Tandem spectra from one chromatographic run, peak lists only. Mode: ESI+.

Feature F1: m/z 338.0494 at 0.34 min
idx	Product m/z	Rel. Int.
1	177.0329	1.000
2	179.0294	0.963
3	71.0342	0.170
4	285.0288	0.169
5	88.0588	0.167
6	232.0294	0.080
7	283.0337	0.043
8	73.0311	0.041
9	90.0557	0.040
10	105.0848	0.039
11	230.0336	0.031
12	196.0524	0.030
13	194.0582	0.029

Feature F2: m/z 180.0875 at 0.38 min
idx	Product m/z	Rel. Int.
1	80.9492	1.000
2	138.9064	0.279
3	85.0313	0.146
4	96.9185	0.097
5	105.0440	0.061
6	81.0371	0.053
7	180.0869	0.053
8	57.0360	0.045
9	145.0514	0.024

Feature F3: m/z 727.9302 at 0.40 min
idx	Product m/z	Rel. Int.
1	727.9327	1.000
2	465.9587	0.800
3	480.9271	0.439
4	218.9468	0.385
5	300.9445	0.372
6	294.8816	0.361
7	284.9683	0.355
8	547.9589	0.328
9	562.9210	0.309
10	563.9409	0.286
11	136.9406	0.281
12	202.9695	0.271
13	449.8226	0.255
14	562.9341	0.238

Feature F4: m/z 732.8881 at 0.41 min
idx	Product m/z	Rel. Int.
1	294.8741	1.000
2	292.8741	0.952
3	632.7931	0.595
4	306.8992	0.552
5	114.8939	0.526
6	296.8800	0.483
7	300.9448	0.441
8	276.9008	0.437
9	136.9417	0.430
10	536.8084	0.406
11	112.8963	0.312
12	278.8983	0.293
13	234.9136	0.282
14	316.9318	0.281

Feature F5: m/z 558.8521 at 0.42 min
idx	Product m/z	Rel. Int.
1	296.8709	1.000
2	294.8735	0.612
3	476.8489	0.520
4	460.8842	0.469
5	136.9381	0.446
6	300.9487	0.312
7	138.9351	0.306
8	114.8953	0.277
9	278.8965	0.246
10	318.9162	0.234
11	316.9197	0.233
12	398.9301	0.229
13	460.8558	0.211
14	558.8474	0.207

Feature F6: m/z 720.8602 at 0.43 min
idx	Product m/z	Rel. Int.
1	556.8533	1.000
2	294.8763	0.962
3	278.8960	0.936
4	556.9052	0.917
5	720.8620	0.888
6	540.8888	0.698
7	292.8741	0.665
8	480.9444	0.542
9	442.9040	0.521
10	458.8836	0.454
11	638.8568	0.446
12	442.7444	0.446
13	622.8696	0.441
14	622.8966	0.397

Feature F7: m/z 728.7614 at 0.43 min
idx	Product m/z	Rel. Int.
1	292.8822	1.000
2	564.9325	0.887
3	548.9549	0.725
4	302.9409	0.538
5	532.8441	0.529
6	474.8602	0.500
7	294.8738	0.427
8	300.9446	0.398
9	668.7978	0.296
10	382.9384	0.269
11	276.9048	0.267
12	464.9481	0.247
13	316.9163	0.245
14	630.9724	0.230

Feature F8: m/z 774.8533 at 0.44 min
idx	Product m/z	Rel. Int.
1	774.8552	1.000
2	316.9200	0.779
3	496.8974	0.671
4	578.9001	0.542
5	594.8745	0.518
6	676.8796	0.408
7	234.9173	0.278
8	398.9226	0.246
9	480.9306	0.242
10	300.9452	0.238
11	218.9408	0.217
12	414.8984	0.211
13	332.8953	0.204
14	136.9396	0.123

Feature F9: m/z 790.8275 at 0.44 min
idx	Product m/z	Rel. Int.
1	790.8339	1.000
2	316.9214	0.930
3	594.8751	0.910
4	610.8544	0.909
5	512.8714	0.748
6	234.9167	0.637
7	496.9014	0.554
8	332.8930	0.540
9	414.8960	0.511
10	218.9422	0.295
11	136.9398	0.246
12	398.9226	0.216
13	692.8426	0.209
14	692.8657	0.155

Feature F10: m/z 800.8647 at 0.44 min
idx	Product m/z	Rel. Int.
1	800.8626	1.000
2	604.7751	0.373
3	464.9496	0.281
4	276.9005	0.266
5	300.9467	0.245
6	316.9310	0.240
7	456.8905	0.236
8	310.8488	0.213
9	702.8826	0.187
10	480.9279	0.184
11	718.8643	0.165
12	292.8741	0.164
13	528.8510	0.142
14	522.9138	0.141

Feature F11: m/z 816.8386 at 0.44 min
idx	Product m/z	Rel. Int.
1	816.8372	1.000
2	636.8625	0.428
3	300.9427	0.382
4	292.8764	0.372
5	554.8602	0.343
6	316.9191	0.271
7	456.8739	0.249
8	620.8771	0.247
9	570.8318	0.219
10	234.9169	0.194
11	562.9406	0.191
12	538.8842	0.187
13	718.8619	0.183
14	276.9021	0.182

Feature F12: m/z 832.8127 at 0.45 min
idx	Product m/z	Rel. Int.
1	832.8096	1.000
2	292.8747	0.455
3	570.8350	0.200
4	554.8524	0.199
5	472.8560	0.194
6	456.8888	0.194
7	652.8243	0.193
8	734.8289	0.193
9	652.8464	0.167
10	300.9467	0.156
11	480.9134	0.131
12	636.8855	0.119
13	554.8693	0.111
14	636.8104	0.109

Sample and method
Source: Homo sapiens
Study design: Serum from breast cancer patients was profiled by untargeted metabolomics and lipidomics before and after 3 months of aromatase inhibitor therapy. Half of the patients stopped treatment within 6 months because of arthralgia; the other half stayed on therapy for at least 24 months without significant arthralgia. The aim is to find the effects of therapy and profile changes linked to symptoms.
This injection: material: serum; time: 3 months; treatment: aromatase inhibitor therapy; clinical group: stopped therapy within 6 months due to arthralgia; method: positive mode
Study: Metabolomics Workbench ST000695 - GNPS - Pilot metabolomics study of aromatase inhibitor associated arthralgias
